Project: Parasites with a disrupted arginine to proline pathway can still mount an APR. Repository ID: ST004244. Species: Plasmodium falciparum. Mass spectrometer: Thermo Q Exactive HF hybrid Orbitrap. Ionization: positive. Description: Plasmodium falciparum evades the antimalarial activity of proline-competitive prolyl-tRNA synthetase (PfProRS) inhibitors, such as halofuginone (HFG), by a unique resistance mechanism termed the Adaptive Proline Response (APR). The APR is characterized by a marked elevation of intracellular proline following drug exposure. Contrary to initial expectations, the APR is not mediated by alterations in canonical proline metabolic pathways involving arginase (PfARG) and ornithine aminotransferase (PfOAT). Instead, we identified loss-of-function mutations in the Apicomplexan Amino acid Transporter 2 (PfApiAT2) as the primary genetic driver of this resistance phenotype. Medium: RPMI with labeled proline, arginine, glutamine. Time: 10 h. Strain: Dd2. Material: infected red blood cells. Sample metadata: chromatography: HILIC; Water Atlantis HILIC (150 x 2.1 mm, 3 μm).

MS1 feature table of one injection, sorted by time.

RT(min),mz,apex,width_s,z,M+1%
11.22,158.027,2.2e6,2,-,-
11.23,74.096,1.4e6,2,-,-
11.23,118.086,1.3e6,6,-,-
11.23,84.960,7.3e5,12,-,-
11.23,172.133,8.6e5,6,-,-
11.23,141.000,8.4e5,3,-,-
11.24,184.068,4.6e5,2,-,-
11.24,147.162,8.7e5,8,-,-
11.25,72.081,7.6e5,1,-,-
11.25,184.068,6.7e5,2,-,-
11.26,184.069,6.5e5,1,-,-
11.27,125.986,1.5e6,2,-,-
11.27,72.081,7.7e5,1,-,-
11.28,112.112,1.2e6,6,-,-
11.28,184.068,9.6e5,2,-,-
11.28,141.000,9.3e5,8,-,-
11.28,160.181,4.7e5,9,-,-
11.30,125.986,1.7e6,6,-,-
11.30,144.982,3.5e5,31,-,-
11.31,100.075,3.1e6,4,-,-
11.31,216.085,1.5e6,11,-,-
11.31,129.102,1.0e6,7,1,9
11.31,222.029,4.0e5,14,-,-
11.32,172.133,7.1e5,4,-,-
11.32,125.000,4.1e5,13,-,-
11.32,550.205,3.8e5,7,1,21
11.33,118.086,1.3e6,4,-,-
11.33,214.093,5.2e5,2,-,-
11.34,74.096,1.3e6,9,-,-
11.34,329.230,1.2e6,9,-,-
11.34,104.107,7.3e5,8,-,-
11.34,389.120,2.2e6,10,1,12
11.34,189.159,3.6e6,1,-,-
11.35,172.133,7.6e5,3,-,-
11.37,158.027,2.6e6,1,-,-
11.37,72.081,7.8e5,6,-,-
11.37,112.112,1.1e6,4,-,-
11.38,100.075,3.3e6,4,-,-
11.38,158.027,2.1e6,3,-,-
11.39,190.163,3.4e6,1,-,-
11.39,129.139,3.3e6,1,-,-
11.39,146.167,7.9e5,2,-,-
11.39,72.081,6.0e5,1,-,-
11.39,84.081,4.0e5,14,-,-
11.39,194.154,4.0e5,30,-,-
11.40,196.169,3.5e6,3,-,-
11.41,158.027,2.6e6,2,-,-
11.41,216.085,1.6e6,1,-,-
11.42,130.086,6.3e5,4,-,-
11.43,125.986,1.6e6,4,-,-
11.43,130.159,7.6e5,9,-,-
11.43,72.081,7.3e5,3,-,-
11.43,102.128,4.5e5,27,-,-
11.44,84.960,6.9e5,4,-,-
11.44,100.075,3.2e6,5,-,-
11.45,163.133,8.9e5,9,-,-
11.46,129.139,3.5e6,5,-,-
11.46,112.112,1.1e6,6,-,-
11.46,172.133,7.9e5,5,-,-
11.46,199.188,6.3e5,16,-,-
11.47,74.096,1.3e6,3,-,-
11.47,118.086,1.2e6,6,-,-
11.47,72.081,7.7e5,2,1,7
11.47,184.069,7.4e5,4,-,-
11.48,129.139,2.7e6,1,-,-
11.48,84.960,5.8e5,2,-,-
11.49,125.986,1.6e6,2,-,-
11.49,172.133,7.4e5,1,-,-
11.50,158.027,2.7e6,2,1,7
11.50,216.085,1.5e6,4,-,-
11.51,118.086,1.3e6,3,-,-
11.51,125.986,1.7e6,3,-,-
11.51,84.960,6.6e5,9,-,-
11.51,118.065,6.4e5,3,-,-
11.51,199.188,6.2e5,3,-,-
11.52,72.081,7.4e5,3,-,-
11.52,100.075,3.2e6,3,-,-
11.52,172.133,9.0e5,2,1,13
11.52,147.162,7.3e5,11,-,-
11.53,179.128,1.7e6,1,-,-
11.53,74.096,1.4e6,7,-,-
11.53,141.000,1.1e6,7,-,-
11.53,184.076,1.3e6,1,-,-
11.54,72.081,7.2e5,2,-,-
11.54,197.173,5.0e5,27,-,-
11.55,196.169,3.4e6,11,-,-
11.55,130.159,7.2e5,1,-,-
11.56,112.112,1.0e6,8,1,10
11.56,199.188,6.7e5,5,-,-
11.56,252.162,5.1e5,6,2,33
11.57,125.986,1.5e6,1,-,-
11.57,100.075,3.2e6,3,-,-
11.57,146.162,3.9e5,2,-,-
11.58,125.986,1.4e6,2,-,-
11.58,72.081,6.1e5,2,-,-
11.60,100.075,2.9e6,1,-,-
11.60,216.085,1.5e6,4,-,-
11.60,158.027,2.3e6,2,-,-
11.60,147.162,7.7e5,5,-,-
11.60,118.065,7.3e5,4,-,-
